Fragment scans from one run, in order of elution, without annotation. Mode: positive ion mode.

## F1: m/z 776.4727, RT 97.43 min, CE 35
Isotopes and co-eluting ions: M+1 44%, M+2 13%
759.295 = 100
655.322 = 66
551.336 = 7
329.144 = 5
671.226 = 5
265.073 = 4
309.196 = 3
372.981 = 3
567.689 = 3
311.281 = 2
706.933 = 2
567.080 = 2

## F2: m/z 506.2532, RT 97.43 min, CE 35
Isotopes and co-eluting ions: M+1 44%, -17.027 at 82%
489.067 = 100
369.070 = 8
460.179 = 6
399.032 = 6
457.130 = 4
325.384 = 4
416.339 = 3
285.140 = 3
301.192 = 2
193.139 = 2

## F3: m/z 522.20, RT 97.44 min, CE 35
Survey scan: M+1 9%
490.653 = 100
491.256 = 46
503.591 = 40
327.274 = 31
504.494 = 27
423.109 = 27
438.974 = 25
481.236 = 25
450.749 = 25
360.078 = 21
463.178 = 13
349.422 = 11
371.134 = 11
237.008 = 7
472.348 = 5

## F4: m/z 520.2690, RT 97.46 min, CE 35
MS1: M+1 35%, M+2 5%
489.180 = 100
369.184 = 6
293.150 = 4
383.257 = 3

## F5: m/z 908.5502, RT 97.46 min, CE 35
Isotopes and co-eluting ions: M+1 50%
891.470 = 100
787.173 = 33
890.867 = 12
477.294 = 11
742.782 = 8
521.062 = 7
396.971 = 7
308.960 = 6
699.521 = 6
743.748 = 6
523.014 = 5
567.417 = 5
611.329 = 4
504.579 = 3
329.189 = 3
697.433 = 3
767.617 = 3
401.012 = 3

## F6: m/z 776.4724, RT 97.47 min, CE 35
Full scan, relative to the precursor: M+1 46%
759.301 = 100
655.199 = 69
353.007 = 4
477.192 = 4
551.287 = 4
520.928 = 2
265.078 = 2

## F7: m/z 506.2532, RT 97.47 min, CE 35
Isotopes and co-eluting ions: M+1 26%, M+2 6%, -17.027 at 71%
489.010 = 100
469.852 = 3
383.294 = 2
470.884 = 2
497.352 = 2

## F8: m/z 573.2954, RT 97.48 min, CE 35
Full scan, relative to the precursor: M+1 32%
489.145 = 100
555.581 = 59
556.539 = 19
489.747 = 16
249.136 = 12
301.072 = 12
459.429 = 9
311.135 = 8
425.148 = 8
454.764 = 7
383.145 = 7
469.276 = 6
407.227 = 5
476.197 = 4
505.236 = 4
434.226 = 4
390.447 = 3

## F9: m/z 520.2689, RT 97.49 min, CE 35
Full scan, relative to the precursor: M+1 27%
489.202 = 100
369.387 = 8
383.115 = 4
293.198 = 4

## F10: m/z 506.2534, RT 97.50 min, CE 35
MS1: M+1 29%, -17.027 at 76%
489.162 = 100
488.511 = 37
406.357 = 4
457.219 = 3
226.867 = 3
503.111 = 3
489.912 = 2

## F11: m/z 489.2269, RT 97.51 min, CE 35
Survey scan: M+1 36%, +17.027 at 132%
383.249 = 100
369.210 = 70
293.178 = 63
229.201 = 59
471.349 = 44
233.143 = 24
367.394 = 15
261.151 = 15
263.142 = 11
207.095 = 11
398.930 = 10
265.033 = 10
266.310 = 10
443.155 = 10
231.087 = 8
327.056 = 7
296.263 = 7
187.173 = 7

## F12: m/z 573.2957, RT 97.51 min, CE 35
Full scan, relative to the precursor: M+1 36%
489.106 = 100
555.296 = 30
467.001 = 11
557.839 = 10
213.237 = 9
369.026 = 8
545.975 = 7
542.467 = 7
527.719 = 6
313.131 = 6
491.058 = 6
475.510 = 6
396.685 = 5
501.448 = 5
537.222 = 5
544.649 = 5
343.221 = 4
361.078 = 4

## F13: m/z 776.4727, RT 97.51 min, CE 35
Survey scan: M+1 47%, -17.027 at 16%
760.296 = 100
656.353 = 40
655.378 = 12
758.957 = 7
551.196 = 3
521.837 = 3
309.142 = 3
478.392 = 3
568.318 = 3
716.478 = 2

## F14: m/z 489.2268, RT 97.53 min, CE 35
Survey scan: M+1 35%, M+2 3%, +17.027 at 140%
383.131 = 100
293.218 = 51
369.051 = 35
229.047 = 17
263.176 = 13
246.993 = 13
185.133 = 12
206.847 = 10
157.088 = 8
167.008 = 8
443.764 = 7
265.200 = 7
190.839 = 6
415.189 = 6
443.147 = 5
233.201 = 4
456.687 = 4
202.894 = 4

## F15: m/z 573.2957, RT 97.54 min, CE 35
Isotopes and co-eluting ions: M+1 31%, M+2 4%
489.103 = 100
369.404 = 9
555.483 = 8
510.401 = 8
176.999 = 7
306.357 = 6
383.063 = 4
278.025 = 4
528.570 = 4
522.911 = 3
377.390 = 2
554.478 = 2
319.140 = 2
238.841 = 2

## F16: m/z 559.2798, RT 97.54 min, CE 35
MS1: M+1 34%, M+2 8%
489.126 = 100
541.623 = 39
369.035 = 13
516.390 = 12
438.893 = 10
497.307 = 10
470.847 = 9
492.477 = 8
528.263 = 5
535.063 = 5
525.613 = 5
446.351 = 4
403.346 = 4
350.743 = 3
510.466 = 3
278.917 = 3
271.000 = 3
293.050 = 3

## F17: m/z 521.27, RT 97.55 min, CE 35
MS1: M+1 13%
490.271 = 100
489.211 = 12
294.187 = 4
370.132 = 4
503.324 = 3
369.194 = 3

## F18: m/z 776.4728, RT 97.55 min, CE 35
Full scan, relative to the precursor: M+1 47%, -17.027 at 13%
760.355 = 100
656.267 = 67
759.410 = 36
655.319 = 18
551.262 = 6
552.294 = 5
478.053 = 5
548.925 = 3
311.273 = 3
477.374 = 2
742.141 = 2
415.466 = 2

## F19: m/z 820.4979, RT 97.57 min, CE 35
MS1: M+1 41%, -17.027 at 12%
803.360 = 100
699.344 = 72
595.255 = 8
329.222 = 4
477.181 = 4
567.373 = 3
759.215 = 3
696.867 = 3
611.342 = 2
655.639 = 2
505.188 = 2

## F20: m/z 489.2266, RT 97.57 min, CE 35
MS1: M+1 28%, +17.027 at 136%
383.114 = 100
293.145 = 45
369.174 = 40
229.057 = 20
247.111 = 15
203.174 = 14
209.149 = 13
265.044 = 10
471.253 = 8
262.943 = 7
232.995 = 7
207.131 = 7
185.085 = 6
470.469 = 5
197.230 = 5
191.064 = 4
422.297 = 3
173.044 = 3

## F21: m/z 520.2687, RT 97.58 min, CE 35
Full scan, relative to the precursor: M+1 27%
490.350 = 100
489.737 = 54
370.201 = 7
369.215 = 6
384.233 = 5
294.209 = 4
383.163 = 2

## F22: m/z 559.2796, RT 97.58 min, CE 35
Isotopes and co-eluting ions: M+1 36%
489.264 = 100
488.572 = 16
349.237 = 9
288.941 = 8
495.318 = 7
540.512 = 5
420.912 = 5
305.308 = 4
469.285 = 4
383.200 = 4
293.348 = 3
352.993 = 3
417.434 = 3
368.689 = 2

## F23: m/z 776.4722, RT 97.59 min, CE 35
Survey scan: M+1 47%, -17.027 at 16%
760.310 = 100
656.319 = 73
759.678 = 38
655.128 = 22
551.238 = 8
552.341 = 6
478.207 = 5
638.217 = 4
567.172 = 4
521.340 = 3
612.343 = 3
621.055 = 2
374.139 = 2

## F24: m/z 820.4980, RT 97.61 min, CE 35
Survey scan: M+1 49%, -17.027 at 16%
803.417 = 100
699.345 = 60
802.815 = 13
329.243 = 6
655.459 = 6
595.248 = 5
477.219 = 5
373.169 = 4
611.250 = 4
521.047 = 3
478.854 = 2
489.277 = 2

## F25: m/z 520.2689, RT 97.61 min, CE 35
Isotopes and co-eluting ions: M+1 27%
490.322 = 100
489.658 = 31
370.073 = 10
384.241 = 4
369.057 = 3
383.457 = 2
294.151 = 2

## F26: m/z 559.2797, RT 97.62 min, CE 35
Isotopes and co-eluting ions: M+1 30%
489.047 = 100
523.250 = 16
513.724 = 9
414.461 = 9
541.046 = 9
381.453 = 8
441.490 = 7
429.226 = 7
440.209 = 7
499.128 = 6
277.308 = 6
542.209 = 6
392.915 = 5
415.419 = 3
455.231 = 3
321.267 = 3
437.163 = 3
509.385 = 3

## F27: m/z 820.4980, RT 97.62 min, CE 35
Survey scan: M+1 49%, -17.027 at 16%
804.319 = 100
803.289 = 72
700.322 = 61
699.306 = 43
698.705 = 10
329.207 = 8
595.059 = 7
478.170 = 5
596.284 = 5
477.117 = 4
697.323 = 4
416.892 = 3
593.157 = 3
760.303 = 3
611.412 = 2
655.379 = 2
612.304 = 2
309.124 = 2

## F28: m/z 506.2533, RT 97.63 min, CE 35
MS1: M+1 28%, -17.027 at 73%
489.976 = 100
403.198 = 5
466.517 = 3
490.715 = 3
231.286 = 3

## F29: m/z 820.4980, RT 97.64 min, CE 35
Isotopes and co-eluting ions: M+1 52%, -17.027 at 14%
803.392 = 100
699.304 = 82
329.307 = 9
802.768 = 8
595.243 = 6
477.166 = 5
655.232 = 5
611.209 = 3
759.058 = 2
417.029 = 2

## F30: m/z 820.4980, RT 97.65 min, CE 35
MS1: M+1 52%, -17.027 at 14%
803.234 = 100
804.368 = 78
700.328 = 66
699.206 = 59
329.190 = 7
595.427 = 6
478.358 = 4
477.295 = 4
521.165 = 4
611.223 = 3
358.058 = 3
479.549 = 3
567.195 = 3
716.149 = 3
549.361 = 2
551.095 = 2
374.197 = 2
596.181 = 2

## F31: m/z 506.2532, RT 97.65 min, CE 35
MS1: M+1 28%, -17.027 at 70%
490.029 = 100
313.200 = 4
356.412 = 2
447.278 = 2
227.266 = 2

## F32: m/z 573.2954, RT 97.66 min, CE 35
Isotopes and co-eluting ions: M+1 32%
490.186 = 100
556.293 = 22
489.450 = 19
539.603 = 10
511.428 = 6
370.263 = 5
557.241 = 4
271.015 = 4
383.718 = 4
427.405 = 4
529.708 = 3
354.363 = 3
218.078 = 3
537.541 = 3
528.659 = 3
429.420 = 3
448.347 = 2
253.936 = 2

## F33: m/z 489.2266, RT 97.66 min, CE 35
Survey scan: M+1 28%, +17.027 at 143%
383.185 = 100
293.048 = 65
384.246 = 53
294.104 = 51
229.095 = 46
369.169 = 46
370.114 = 33
472.212 = 24
232.945 = 22
263.125 = 21
209.204 = 20
247.127 = 18
203.097 = 16
265.118 = 16
206.942 = 16
185.115 = 13
225.191 = 9
368.226 = 8

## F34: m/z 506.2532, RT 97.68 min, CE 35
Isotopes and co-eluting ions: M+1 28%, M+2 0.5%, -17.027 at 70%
490.165 = 100
489.353 = 29
461.393 = 6
370.189 = 5
391.034 = 4
321.180 = 3
479.488 = 3
386.302 = 2
429.251 = 2
379.466 = 2
471.725 = 2

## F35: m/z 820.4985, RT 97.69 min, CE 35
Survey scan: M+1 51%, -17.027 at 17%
804.344 = 100
803.305 = 90
699.272 = 59
700.337 = 59
595.265 = 8
329.036 = 7
656.444 = 5
596.258 = 4
478.213 = 4
309.053 = 4
655.290 = 3
567.178 = 3
477.393 = 3
611.025 = 3
521.100 = 3
715.084 = 3
479.248 = 3
374.159 = 3

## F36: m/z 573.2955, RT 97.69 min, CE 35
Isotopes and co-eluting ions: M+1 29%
490.266 = 100
489.170 = 20
369.043 = 9
403.389 = 9
291.302 = 7
266.063 = 7
455.837 = 6
508.291 = 6
369.946 = 5
555.498 = 4
537.616 = 4
477.318 = 3
202.990 = 3
292.973 = 3
359.267 = 3
545.394 = 3
307.210 = 3
424.939 = 2

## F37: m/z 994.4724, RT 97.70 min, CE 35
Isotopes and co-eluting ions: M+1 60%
544.720 = 100
516.450 = 58
447.133 = 58
975.941 = 41
697.628 = 31
523.059 = 24

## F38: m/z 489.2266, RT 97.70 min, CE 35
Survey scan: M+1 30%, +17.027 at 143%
384.269 = 100
383.222 = 66
293.283 = 45
370.246 = 40
294.105 = 34
229.108 = 32
369.138 = 30
266.098 = 17
185.112 = 16
265.195 = 14
173.125 = 12
209.219 = 11
143.073 = 11
264.143 = 11
230.122 = 11
233.235 = 9
248.210 = 8
191.976 = 7

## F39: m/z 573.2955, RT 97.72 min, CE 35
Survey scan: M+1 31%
490.140 = 100
489.078 = 22
544.027 = 16
483.788 = 12
427.105 = 10
482.104 = 9
501.461 = 7
557.452 = 7
509.861 = 7
384.094 = 7
555.554 = 6
343.251 = 5
247.217 = 4
383.115 = 3
491.693 = 3
423.258 = 3
363.655 = 3
456.961 = 3

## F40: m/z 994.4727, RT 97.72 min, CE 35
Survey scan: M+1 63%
636.952 = 100
459.408 = 84
926.819 = 73
589.288 = 68
976.317 = 64
722.586 = 61
529.502 = 50
742.571 = 41
944.821 = 36
898.752 = 36
927.633 = 30
810.326 = 21
731.344 = 18

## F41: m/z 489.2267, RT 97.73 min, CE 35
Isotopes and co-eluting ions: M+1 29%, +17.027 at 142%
384.285 = 100
383.127 = 99
293.084 = 87
369.117 = 58
370.125 = 40
229.051 = 36
294.034 = 23
265.023 = 23
263.166 = 22
246.985 = 22
210.236 = 17
230.117 = 14
208.177 = 14
233.072 = 13
231.002 = 11
207.258 = 10
231.946 = 10
172.956 = 8

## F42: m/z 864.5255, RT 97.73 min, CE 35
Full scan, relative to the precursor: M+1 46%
847.326 = 100
743.355 = 71
329.181 = 11
477.420 = 10
639.374 = 10
803.379 = 7
741.278 = 6
655.356 = 5
415.248 = 5
724.740 = 4
549.299 = 3
595.459 = 3
417.073 = 3
742.725 = 3
621.190 = 3
478.946 = 3
373.373 = 2
785.154 = 2

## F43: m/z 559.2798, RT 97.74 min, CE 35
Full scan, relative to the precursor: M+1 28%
543.344 = 100
490.037 = 97
542.521 = 35
434.223 = 25
493.068 = 16
390.391 = 14
511.154 = 12
523.273 = 9
341.238 = 9
540.512 = 7
524.347 = 6
432.054 = 5
419.094 = 5
478.156 = 4

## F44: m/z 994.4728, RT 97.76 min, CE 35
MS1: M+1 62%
763.266 = 100
505.442 = 81
853.705 = 52
475.689 = 48
686.478 = 45
501.694 = 42
899.210 = 23

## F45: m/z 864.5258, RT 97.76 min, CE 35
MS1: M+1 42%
847.424 = 100
743.371 = 73
846.782 = 23
477.272 = 20
329.138 = 20
639.349 = 10
523.343 = 8
803.653 = 7
598.232 = 7
697.015 = 6
611.303 = 5
507.156 = 4
741.170 = 4
432.932 = 4
725.291 = 3
802.863 = 3
548.955 = 3
671.339 = 3

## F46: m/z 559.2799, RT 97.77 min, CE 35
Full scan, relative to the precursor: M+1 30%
490.165 = 100
543.190 = 60
541.814 = 23
489.265 = 19
355.109 = 17
510.727 = 10
500.662 = 9
369.145 = 6
531.959 = 5
195.241 = 3
341.985 = 3
529.009 = 3

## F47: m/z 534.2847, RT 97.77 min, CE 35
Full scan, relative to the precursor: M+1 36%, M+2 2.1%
489.199 = 100
369.104 = 12
383.099 = 5
293.102 = 5
467.163 = 4
265.222 = 3
487.502 = 3
432.250 = 2
515.900 = 2

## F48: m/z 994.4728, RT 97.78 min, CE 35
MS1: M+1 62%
741.936 = 100
924.076 = 84
807.808 = 80
757.376 = 52
942.036 = 38
959.541 = 38
712.372 = 35
730.011 = 30
703.788 = 25

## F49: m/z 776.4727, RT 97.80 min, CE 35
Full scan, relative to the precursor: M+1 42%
759.242 = 100
655.346 = 81
758.568 = 12
551.247 = 8
329.228 = 4
477.426 = 3
567.324 = 3
507.159 = 3
671.118 = 2
520.975 = 2

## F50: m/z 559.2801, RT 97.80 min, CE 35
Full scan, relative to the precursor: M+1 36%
543.351 = 100
490.253 = 91
542.473 = 80
489.410 = 37
396.161 = 35
225.277 = 21
298.068 = 20
163.134 = 13
259.244 = 12
390.873 = 9
185.138 = 8
529.262 = 8
403.227 = 7
468.155 = 6
322.231 = 6
205.252 = 5
414.284 = 5
245.242 = 5

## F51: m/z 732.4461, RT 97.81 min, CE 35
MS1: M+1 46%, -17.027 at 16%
715.301 = 100
611.160 = 76
507.208 = 6
567.475 = 4

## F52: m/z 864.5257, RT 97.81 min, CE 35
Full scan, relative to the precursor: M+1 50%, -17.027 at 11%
847.264 = 100
743.259 = 91
329.217 = 17
477.288 = 14
639.413 = 7
371.374 = 5
655.340 = 5
611.546 = 5
520.923 = 5
699.079 = 5
352.936 = 4
416.973 = 4
373.176 = 4
419.047 = 4
479.354 = 3
313.149 = 3
626.547 = 3
548.813 = 2

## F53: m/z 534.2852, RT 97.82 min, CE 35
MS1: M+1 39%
489.072 = 100
369.145 = 14
515.932 = 4
490.057 = 3
265.013 = 2

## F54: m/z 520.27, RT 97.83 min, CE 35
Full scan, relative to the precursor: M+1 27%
489.213 = 100
369.140 = 10
383.169 = 3
293.025 = 2

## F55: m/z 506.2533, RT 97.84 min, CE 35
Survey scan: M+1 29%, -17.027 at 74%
489.055 = 100

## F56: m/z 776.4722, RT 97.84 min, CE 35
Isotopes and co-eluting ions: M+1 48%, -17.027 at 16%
759.198 = 100
655.292 = 72
551.202 = 11
329.272 = 3
477.360 = 3
715.330 = 2
521.101 = 2

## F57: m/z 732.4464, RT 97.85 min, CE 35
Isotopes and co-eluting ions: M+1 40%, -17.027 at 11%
715.230 = 100
611.295 = 80
507.296 = 8
329.192 = 4
417.101 = 3
697.362 = 2
477.113 = 2
313.062 = 2

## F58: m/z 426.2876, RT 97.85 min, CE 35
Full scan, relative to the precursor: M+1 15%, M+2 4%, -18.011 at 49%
408.147 = 100
392.423 = 13
409.274 = 12
373.371 = 11
281.227 = 10
357.263 = 10
139.007 = 6
150.974 = 6
210.185 = 6
245.174 = 6
332.219 = 4
226.046 = 4
366.244 = 4
188.937 = 3
271.155 = 2

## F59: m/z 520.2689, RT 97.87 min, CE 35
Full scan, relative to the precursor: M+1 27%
489.270 = 100
369.064 = 10
383.165 = 9
293.067 = 3

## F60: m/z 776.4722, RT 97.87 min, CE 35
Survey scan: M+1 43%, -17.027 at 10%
759.299 = 100
655.326 = 80
551.053 = 5
477.244 = 4
715.340 = 4
329.244 = 3
654.653 = 3
353.266 = 2
637.162 = 2

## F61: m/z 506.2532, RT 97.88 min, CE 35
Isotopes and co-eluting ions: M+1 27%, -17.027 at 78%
489.195 = 100
488.507 = 12
369.084 = 4
476.448 = 4
487.652 = 3
371.240 = 2

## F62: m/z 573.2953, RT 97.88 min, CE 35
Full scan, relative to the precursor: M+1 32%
489.099 = 100
554.476 = 21
368.733 = 10
529.310 = 7
469.331 = 7
369.350 = 6
555.550 = 5
349.314 = 5
517.495 = 5
383.304 = 4
447.547 = 4
539.539 = 3
540.764 = 3
490.263 = 3

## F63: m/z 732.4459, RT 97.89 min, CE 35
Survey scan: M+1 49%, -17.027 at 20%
715.174 = 100
611.193 = 82
507.198 = 9
477.117 = 2
329.254 = 2

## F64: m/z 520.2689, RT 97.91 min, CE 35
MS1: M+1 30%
489.115 = 100
369.044 = 9
383.226 = 4
293.063 = 4

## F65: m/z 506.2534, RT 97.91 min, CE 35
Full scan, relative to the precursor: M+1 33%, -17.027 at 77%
489.300 = 100
488.684 = 43
487.866 = 11
465.288 = 4
415.960 = 3
337.331 = 3
264.881 = 3
316.317 = 3
257.269 = 2
212.937 = 2
294.162 = 2

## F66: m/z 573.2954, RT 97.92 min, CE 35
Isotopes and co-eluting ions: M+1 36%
489.130 = 100
556.494 = 32
555.524 = 19
487.863 = 12
554.554 = 11
369.164 = 10
513.451 = 10
523.294 = 9
536.602 = 9
460.149 = 9
359.399 = 9
376.341 = 8
194.949 = 6
445.538 = 6
312.796 = 5
495.560 = 5
349.287 = 4
319.357 = 4

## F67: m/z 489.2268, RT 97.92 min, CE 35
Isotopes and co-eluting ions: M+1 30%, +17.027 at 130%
383.200 = 100
369.157 = 45
293.070 = 43
229.167 = 29
471.212 = 24
232.972 = 13
207.214 = 11
264.972 = 10
185.132 = 9
209.191 = 8
247.175 = 7
169.071 = 7
365.730 = 6
262.992 = 5
323.387 = 5
338.934 = 4
197.070 = 3
448.162 = 3

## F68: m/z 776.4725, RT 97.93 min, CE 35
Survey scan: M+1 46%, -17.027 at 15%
760.336 = 100
656.369 = 68
655.313 = 25
759.274 = 16
551.410 = 8
478.521 = 4
742.103 = 3
672.306 = 3
433.965 = 3
552.427 = 3
508.514 = 2
418.026 = 2
732.183 = 2
314.299 = 2
254.131 = 2
477.161 = 2

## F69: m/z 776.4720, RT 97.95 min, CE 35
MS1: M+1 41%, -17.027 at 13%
760.398 = 100
656.468 = 73
655.589 = 43
759.425 = 35
435.026 = 6
713.530 = 4
524.242 = 4
373.361 = 4
273.202 = 4
637.935 = 3
509.468 = 3
418.168 = 3
552.168 = 3
551.279 = 3
419.741 = 3
328.160 = 3
477.198 = 3
567.719 = 2

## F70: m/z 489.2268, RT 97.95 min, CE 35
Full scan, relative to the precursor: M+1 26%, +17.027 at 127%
383.249 = 100
369.169 = 67
293.042 = 47
228.969 = 26
247.004 = 21
209.063 = 19
471.261 = 18
264.983 = 15
323.275 = 9
203.126 = 7
306.776 = 7
281.180 = 7
185.101 = 6
157.113 = 6
207.030 = 6
317.333 = 5
143.094 = 5
188.947 = 4

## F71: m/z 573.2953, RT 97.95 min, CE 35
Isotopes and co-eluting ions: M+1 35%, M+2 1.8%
489.214 = 100
382.958 = 59
554.739 = 50
555.569 = 40
541.732 = 21
458.398 = 21
477.154 = 20
261.273 = 18
484.464 = 10
335.090 = 9
164.958 = 9
479.431 = 7
207.991 = 4
478.178 = 4

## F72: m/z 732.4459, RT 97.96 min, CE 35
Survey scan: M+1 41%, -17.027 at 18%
715.196 = 100
611.249 = 93
716.300 = 80
612.331 = 44
508.513 = 12
477.076 = 5
374.412 = 4
568.338 = 4
567.118 = 3
375.258 = 3
251.078 = 3
672.291 = 3
547.322 = 2
507.457 = 2
521.716 = 2
356.749 = 2
255.072 = 2

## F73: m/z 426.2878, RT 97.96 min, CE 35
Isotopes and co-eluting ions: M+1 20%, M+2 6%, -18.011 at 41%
408.144 = 100
339.240 = 16
392.285 = 12
397.391 = 10
307.374 = 9
409.242 = 9
281.153 = 8
161.145 = 7
332.296 = 6
228.822 = 5
385.321 = 4
265.214 = 4
391.104 = 4
217.204 = 3
334.160 = 3
394.873 = 3
328.228 = 2
356.426 = 2

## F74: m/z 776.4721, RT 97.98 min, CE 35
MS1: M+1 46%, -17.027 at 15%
760.216 = 100
656.309 = 72
759.540 = 15
612.448 = 10
655.397 = 7
329.112 = 6
330.135 = 5
552.282 = 4
654.413 = 4
353.275 = 3
550.964 = 3
730.805 = 2
742.173 = 2
550.016 = 2
567.601 = 2
402.449 = 2

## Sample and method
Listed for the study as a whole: food metagenome, blank sample
Acquired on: LTQ-FT (Thermo Fisher Scientific)
Sample: food: Honey; organism: food metagenome
Data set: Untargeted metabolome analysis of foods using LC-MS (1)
